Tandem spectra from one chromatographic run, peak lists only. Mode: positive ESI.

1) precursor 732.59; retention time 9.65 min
s >50%: 478.21,615.83,713.08,714.07
m 10-50%: 413.16,590.53,591.58,605.75,613.00,613.84,614.81,616.83,663.62,664.75,671.87,673.04,673.86,674.83,685.06,685.90,688.36,689.46,693.01,693.94,695.03,695.91,696.98,715.01

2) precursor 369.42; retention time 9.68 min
s >50%: 309.94,351.09
m 10-50%: 252.80,308.82,310.87,311.86,350.02,352.03
w <10%: 114.94,139.88,157.98,238.85,251.85,253.85,255.95,256.93,281.01,298.81,306.17,324.01,325.11,326.01,326.94,327.78,328.85,332.03,334.04,340.87

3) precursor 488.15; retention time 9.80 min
s >50%: 470.21
m 10-50%: 369.85,370.80,372.86,413.18,428.92,429.86,430.86,451.00,452.10,468.77,469.27,471.16
w <10%: 358.17,368.77,371.85,401.06,417.97,418.80,419.85,420.89,426.99,427.97,440.92,441.93,443.11,448.86,453.21

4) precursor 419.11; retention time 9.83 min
s >50%: 306.02,359.87,360.92,361.88,401.01
m 10-50%: 288.03,300.82,301.79,302.85,303.89,307.09,347.71,349.84,350.77,357.98,358.95,372.88,375.06,376.12,378.69,382.01,383.01,383.93,390.41,399.95,402.01
w <10%: 371.96,373.93

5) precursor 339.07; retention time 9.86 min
s >50%: 321.00
m 10-50%: 279.91,280.82,320.07,322.00,322.98,323.93
w <10%: 191.92,207.95,209.01,211.02,222.86,225.98,269.91,270.77,277.97,278.89,281.85,293.03,293.94,295.09,296.07,302.01,302.96,310.01,310.91,311.79,312.87

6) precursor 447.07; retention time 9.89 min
s >50%: 329.81,387.89,388.94,389.92,428.05,429.07,430.04
m 10-50%: 271.87,327.96,328.76,330.76,331.79,332.94,361.01,377.91,378.75,379.88,385.94,386.89,399.89,400.91,401.98,403.09,404.06,409.93,410.93,411.97,430.93

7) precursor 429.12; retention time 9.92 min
s >50%: 358.59
m 10-50%: 309.96,310.88,311.96,312.81,340.92,360.83,367.85,369.83,370.82,371.87,410.34,411.18
w <10%: 139.87,256.79,342.01,343.11,359.76,368.91,382.01,382.95,384.01,385.08,389.94,391.98,393.01,409.77,412.06

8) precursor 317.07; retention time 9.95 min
s >50%: 259.90,298.94
m 10-50%: 96.63,139.86,164.76,198.66,200.72,201.87,248.76,255.90,256.79,257.87,258.74,270.98,280.88,288.83,298.00,300.03
w <10%: 170.92,196.82,216.93,230.91,271.94,273.03,273.96,279.92,301.85,302.72

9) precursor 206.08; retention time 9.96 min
s >50%: 80.66,187.88
m 10-50%: 90.68,186.90,188.87
w <10%: 143.84,161.87,162.92,169.91,173.78,174.72,176.86,177.93,178.96,189.98,190.85,191.82

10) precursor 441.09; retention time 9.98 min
s >50%: 381.91,383.03
m 10-50%: 272.93,321.87,323.78,324.81,325.84,371.86,372.73,380.84,383.94,397.07,403.96,405.08,421.98,423.03
w <10%: 139.93,310.00,322.76,326.83,353.98,379.56,380.08,393.94,394.86,405.93,412.06,423.95

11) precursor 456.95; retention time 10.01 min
s >50%: 397.93,398.96,437.97,439.08,440.06
m 10-50%: 176.94,218.98,321.28,338.08,338.92,359.28,360.08,361.03,383.07,386.05,387.93,396.02,396.89,399.89,401.23,402.26,413.16,416.22,416.92,420.01,428.00,429.96,430.86

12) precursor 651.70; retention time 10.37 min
s >50%: 377.22,633.35
m 10-50%: 351.21,359.23,369.23,378.24,395.22,632.32,634.33
w <10%: 263.08,333.15,335.19,349.22,350.23,352.21,370.24,396.30,615.48

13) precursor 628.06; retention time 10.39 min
s >50%: 608.31
m 10-50%: 351.21,352.24,370.24,609.35
w <10%: 333.24,334.25,353.23,369.25,371.24

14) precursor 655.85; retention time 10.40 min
s >50%: 636.36
m 10-50%: 352.26,365.23,366.27,379.23,380.23,399.29,637.45
w <10%: 351.23,353.27,367.24,369.22,370.28,373.31,378.31,383.28,384.22,397.25,398.30,536.93,538.85,539.87,596.98,597.90,609.00,609.96,618.24,619.08

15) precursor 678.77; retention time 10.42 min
s >50%: 377.24,659.37
m 10-50%: 378.24,395.23,660.39,661.37
w <10%: 263.21,359.28,360.31,379.25,396.25,397.25

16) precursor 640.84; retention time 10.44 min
s >50%: 621.38
m 10-50%: 351.24,352.27,365.17,366.22,369.25,383.23,622.37
w <10%: 333.22,337.27,347.32,370.31,384.26,620.83,623.38

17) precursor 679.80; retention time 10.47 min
s >50%: 377.28,378.30,660.43
m 10-50%: 379.25,395.27,396.25,661.40,662.36
w <10%: 351.21,359.22,360.18,361.19,380.36,397.26,398.30,405.25,537.47,642.65,659.85

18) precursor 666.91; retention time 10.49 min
s >50%: 377.28,647.31
m 10-50%: 365.21,378.25,383.22,395.28,648.38
w <10%: 347.25,351.25,359.25,366.22,379.25,384.24,396.24,397.41,411.23,413.27,431.08,547.95,549.93,550.81,551.81,607.71,608.78,629.42,630.17,630.99,649.39

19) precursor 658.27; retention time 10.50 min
s >50%: 540.85,541.84,542.91,598.81,599.85,600.91,620.98,621.93,638.78,640.13,641.13
m 10-50%: 399.20,400.27,510.38,538.87,539.80,545.31,588.62,589.75,590.78,597.06,610.88,611.66,612.85,618.86,620.00,622.92,639.46

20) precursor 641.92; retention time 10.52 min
s >50%: 622.30
m 10-50%: 351.24,352.19,365.28,366.27,623.27
w <10%: 353.23,359.28,367.21,369.29,370.23,383.27,384.22,385.15,522.86,523.93,524.97,526.07,583.01,583.92,595.95,604.76,605.85,624.26

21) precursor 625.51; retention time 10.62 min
s >50%: 351.29,607.34
m 10-50%: 333.23,369.24,606.35
w <10%: 305.21,309.28,337.23,349.34,350.36,352.28,589.45,605.36,608.34

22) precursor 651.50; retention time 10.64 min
s >50%: 377.22,633.29
m 10-50%: 351.18,369.21,378.21,395.20,632.44,634.34
w <10%: 263.14,331.17,333.19,335.22,349.18,350.24,352.21,359.23,367.20,368.36,396.20,615.60

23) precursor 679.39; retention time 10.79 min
s >50%: 377.33,659.37
m 10-50%: 378.29,395.29,660.38,661.37
w <10%: 335.35,359.34,360.36,379.27,396.28,397.27,561.94

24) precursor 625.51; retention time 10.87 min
s >50%: 351.29,607.33
m 10-50%: 333.27,369.20,606.38
w <10%: 337.30,349.33,350.33,352.21,367.35,508.77,539.38,589.60,608.33

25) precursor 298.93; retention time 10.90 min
s >50%: 280.09,280.96
m 10-50%: 229.88,281.98,282.89,298.95
w <10%: 161.95,169.92,194.89,213.00,227.02,230.92,231.96,237.85,238.87,240.00,240.86,243.06,253.05,254.02,255.09,256.01,262.02,262.96,268.03,269.88,271.11,283.88

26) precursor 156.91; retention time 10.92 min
s >50%: 111.92
m 10-50%: 73.80,128.78
w <10%: 70.69,96.66,112.77,114.81,129.78,138.80,141.84

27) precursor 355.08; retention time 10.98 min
s >50%: 284.78
m 10-50%: 266.93,285.80
w <10%: 267.91,268.89,337.02,338.99

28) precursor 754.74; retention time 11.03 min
s >50%: 711.34
m 10-50%: 497.28,577.46,613.45,629.50,635.70,636.82,637.79,638.78,685.63,686.70,695.47,696.56,707.72,710.42,712.48,735.16,735.74,736.49,737.52
w <10%: 496.31,498.39,578.49,628.55,644.46,708.61,717.64,718.16

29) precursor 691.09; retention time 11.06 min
s >50%: 549.44
m 10-50%: 548.39,550.52,563.74,571.91,572.85,573.83,574.77,575.66,621.67,622.67,623.81,631.77,632.70,633.89,643.92,645.74,654.02,654.95,671.37,672.37,673.25,673.89
w <10%: 564.66,630.53,644.95,655.87,667.97

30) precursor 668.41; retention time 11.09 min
s >50%: 649.40
m 10-50%: 351.18,375.23,393.28,411.29,631.29,632.28,648.32,650.42
w <10%: 352.32,365.20,366.28,369.32,377.22,378.32,379.25,394.28,395.24,412.26,413.31,548.86,550.91,551.84,552.75,600.79,621.93,622.95,651.51

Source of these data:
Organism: Vibrio coralliilyticus
Acquired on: LTQ FT
Method: flow-probe liquid microjunction sampling, LTQ FT, MS1
Material: microbial culture
Project: 40 Microbial Strains Worldwide Real-Time Metabolomics Using Flow-Probe Raw Thermo Files
Accession: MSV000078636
